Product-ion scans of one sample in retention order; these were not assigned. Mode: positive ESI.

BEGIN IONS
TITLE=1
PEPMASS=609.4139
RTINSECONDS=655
282.282 7
310.309 9
607.521 9
609.411 100
END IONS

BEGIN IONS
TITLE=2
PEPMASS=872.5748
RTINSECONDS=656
87.046 3
157.123 1
200.122 2
203.132 2
258.167 2
287.184 1
341.202 2
417.248 2
475.290 4
533.330 2
591.369 2
649.415 3
650.416 2
707.451 3
765.491 2
823.534 2
849.570 2
850.579 2
870.104 1
870.607 2
872.576 100
END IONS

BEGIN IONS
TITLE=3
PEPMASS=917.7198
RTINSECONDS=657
321.239 4
322.245 2
597.474 3
598.482 2
599.505 2
601.517 2
617.521 2
619.524 2
634.531 2
637.478 2
638.488 1
639.491 4
865.701 2
913.743 5
917.721 100
END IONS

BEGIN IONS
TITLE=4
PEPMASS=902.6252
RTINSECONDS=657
175.137 2
186.125 3
389.251 3
447.287 3
505.334 4
563.378 3
615.499 3
621.420 4
737.489 3
872.579 3
900.657 3
902.619 100
END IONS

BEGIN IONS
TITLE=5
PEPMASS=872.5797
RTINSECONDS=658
87.045 3
287.184 2
417.242 2
475.288 5
533.331 3
573.483 2
589.490 2
591.378 4
592.367 2
615.487 2
649.412 3
650.417 2
707.459 2
765.499 3
766.508 2
785.514 2
870.593 3
872.575 100
END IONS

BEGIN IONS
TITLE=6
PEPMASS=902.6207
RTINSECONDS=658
389.253 4
447.288 3
563.384 2
621.418 2
679.459 2
737.502 3
795.555 3
872.571 3
902.621 100
END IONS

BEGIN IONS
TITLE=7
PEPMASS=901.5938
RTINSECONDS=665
87.045 3
99.080 3
200.124 2
203.126 3
258.162 2
417.245 2
533.334 5
615.496 2
649.413 4
707.452 4
765.480 2
766.505 2
879.096 2
899.121 2
899.625 2
901.597 100
END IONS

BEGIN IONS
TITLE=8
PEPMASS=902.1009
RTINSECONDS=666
99.079 2
157.123 2
258.166 1
417.244 2
533.329 2
534.326 1
591.371 3
649.415 4
650.422 2
707.441 2
765.501 2
766.493 1
823.548 2
878.589 2
881.580 2
899.111 2
899.619 3
900.118 2
902.098 100
END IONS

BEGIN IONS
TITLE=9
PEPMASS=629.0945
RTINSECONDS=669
409.272 3
629.091 100
END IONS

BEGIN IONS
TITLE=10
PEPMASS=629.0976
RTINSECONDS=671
157.105 2
175.133 3
215.149 2
409.268 2
448.296 3
629.094 100
END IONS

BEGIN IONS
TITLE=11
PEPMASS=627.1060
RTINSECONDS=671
313.199 4
409.769 3
447.296 4
505.334 5
542.010 6
623.039 8
624.034 100
624.386 6
625.038 15
625.296 4
625.392 4
END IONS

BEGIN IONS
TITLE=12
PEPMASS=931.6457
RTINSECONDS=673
233.174 3
615.499 2
621.422 3
679.457 3
795.544 3
931.639 100
END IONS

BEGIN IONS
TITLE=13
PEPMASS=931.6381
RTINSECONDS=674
87.045 2
117.090 2
157.104 3
591.379 2
615.497 3
618.513 2
621.425 3
622.413 2
707.469 2
795.550 2
929.176 3
931.633 100
END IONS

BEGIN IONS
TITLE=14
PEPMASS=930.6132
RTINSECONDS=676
117.092 2
157.122 3
175.131 2
206.146 2
273.185 2
341.193 2
417.249 3
475.290 2
533.339 5
591.364 5
649.408 4
650.429 2
707.456 2
708.458 3
765.494 3
881.589 2
928.134 4
928.637 2
930.618 100
END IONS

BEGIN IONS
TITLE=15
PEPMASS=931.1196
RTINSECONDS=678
87.046 2
157.123 2
417.248 3
475.291 4
533.317 2
591.368 3
649.418 3
707.455 2
765.490 2
823.551 2
928.142 3
929.137 3
931.120 100
END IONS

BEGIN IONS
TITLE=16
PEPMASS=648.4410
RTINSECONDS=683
371.239 3
409.269 4
563.383 4
648.441 100
END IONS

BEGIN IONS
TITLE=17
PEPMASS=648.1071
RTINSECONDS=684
380.242 3
409.267 3
467.314 5
648.109 100
END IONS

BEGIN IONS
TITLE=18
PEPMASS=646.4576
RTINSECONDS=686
117.091 62
380.750 57
389.248 90
409.268 69
447.282 100
END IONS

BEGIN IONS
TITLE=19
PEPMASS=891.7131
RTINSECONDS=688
109.101 2
261.225 3
279.239 2
319.225 7
599.504 10
600.496 2
613.476 5
614.475 2
615.494 11
616.494 2
635.480 3
891.705 100
END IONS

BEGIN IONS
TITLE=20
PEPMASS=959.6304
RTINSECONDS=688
157.121 3
417.239 3
475.284 3
533.336 3
591.367 2
649.435 2
679.455 2
707.452 3
765.487 2
881.589 3
939.627 3
957.135 3
957.673 3
959.637 100
END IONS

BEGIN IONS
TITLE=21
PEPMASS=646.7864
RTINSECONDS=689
87.045 49
409.265 65
417.245 60
445.281 69
447.293 100
452.301 73
467.314 54
505.329 49
632.074 70
632.417 61
632.762 57
633.090 83
END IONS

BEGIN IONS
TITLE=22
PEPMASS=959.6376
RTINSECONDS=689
117.092 4
157.122 2
200.124 2
229.145 2
533.323 3
591.368 3
707.457 5
765.496 3
881.575 3
957.658 5
959.638 100
END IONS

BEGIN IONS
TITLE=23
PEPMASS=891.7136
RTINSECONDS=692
279.236 2
319.223 9
320.226 2
595.466 2
599.502 6
613.479 5
614.483 3
615.497 7
616.511 2
635.468 4
891.704 100
END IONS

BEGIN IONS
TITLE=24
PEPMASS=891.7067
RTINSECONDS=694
319.227 8
320.227 3
573.487 2
574.500 2
596.465 2
599.509 3
600.512 2
613.479 4
614.474 2
615.505 2
616.499 2
635.455 2
636.438 2
888.546 2
891.706 100
END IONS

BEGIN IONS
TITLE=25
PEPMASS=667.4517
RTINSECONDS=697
417.244 6
651.428 5
667.448 100
END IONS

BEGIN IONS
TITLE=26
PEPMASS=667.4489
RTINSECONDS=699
117.093 4
467.313 5
591.373 3
651.440 8
652.102 6
667.449 100
END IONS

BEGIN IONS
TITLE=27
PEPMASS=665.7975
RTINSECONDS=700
423.265 65
438.289 52
467.316 58
505.334 73
533.335 100
563.377 74
632.423 56
651.759 71
END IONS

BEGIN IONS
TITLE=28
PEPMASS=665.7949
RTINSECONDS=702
136.062 90
371.233 60
389.258 65
409.268 100
438.290 67
447.296 60
467.309 53
475.297 94
481.308 88
496.336 56
525.844 62
533.332 67
651.425 100
651.760 88
652.108 99
END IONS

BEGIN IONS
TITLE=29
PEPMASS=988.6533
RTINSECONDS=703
157.123 3
707.467 7
765.505 3
918.730 3
988.660 100
END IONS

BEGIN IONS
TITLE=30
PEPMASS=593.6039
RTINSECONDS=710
309.325 18
310.311 100
311.316 28
327.337 31
328.337 8
593.597 9
END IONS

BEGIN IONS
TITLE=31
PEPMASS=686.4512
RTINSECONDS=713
525.344 6
670.789 13
671.117 8
683.441 7
686.451 100
END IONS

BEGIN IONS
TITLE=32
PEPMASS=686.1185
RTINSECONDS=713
423.263 7
533.334 5
670.779 8
671.115 5
671.453 5
683.433 7
686.118 100
END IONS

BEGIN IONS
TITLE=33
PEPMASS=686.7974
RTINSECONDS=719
409.265 3
525.337 3
671.115 4
683.435 2
686.799 100
END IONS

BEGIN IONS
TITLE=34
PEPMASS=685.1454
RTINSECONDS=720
313.202 48
438.791 47
475.290 54
496.330 42
671.111 48
671.466 59
683.429 100
END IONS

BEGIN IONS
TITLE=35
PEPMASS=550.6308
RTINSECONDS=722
549.339 5
550.631 100
END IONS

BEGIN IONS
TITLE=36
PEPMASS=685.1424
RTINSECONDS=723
380.249 78
409.268 72
409.768 100
438.299 75
438.791 63
621.418 97
671.439 84
679.454 79
683.442 95
END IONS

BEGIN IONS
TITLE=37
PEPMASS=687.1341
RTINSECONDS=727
525.854 2
685.435 11
687.136 100
END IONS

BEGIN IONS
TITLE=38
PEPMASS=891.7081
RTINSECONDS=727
109.103 2
317.206 8
597.484 2
611.464 4
635.475 5
636.470 2
891.706 100
END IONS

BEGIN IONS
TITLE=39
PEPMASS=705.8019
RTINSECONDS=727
423.770 4
556.323 4
686.458 4
687.135 7
690.115 4
690.463 6
705.800 100
END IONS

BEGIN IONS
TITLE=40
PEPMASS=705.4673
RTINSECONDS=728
475.291 4
641.513 4
690.128 10
690.802 7
705.464 100
END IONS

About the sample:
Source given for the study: food metagenome
Acquired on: maXis
Preparation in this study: Standard ethanol extraction; C18 reversed-phase UHPLC; Bruker maXis Impact QTOF, positive polarity LC-MS/MS.
Material: rice
Method: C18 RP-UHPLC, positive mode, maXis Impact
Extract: ethanol
Project: GFOP - Food - Plate11 grain nut
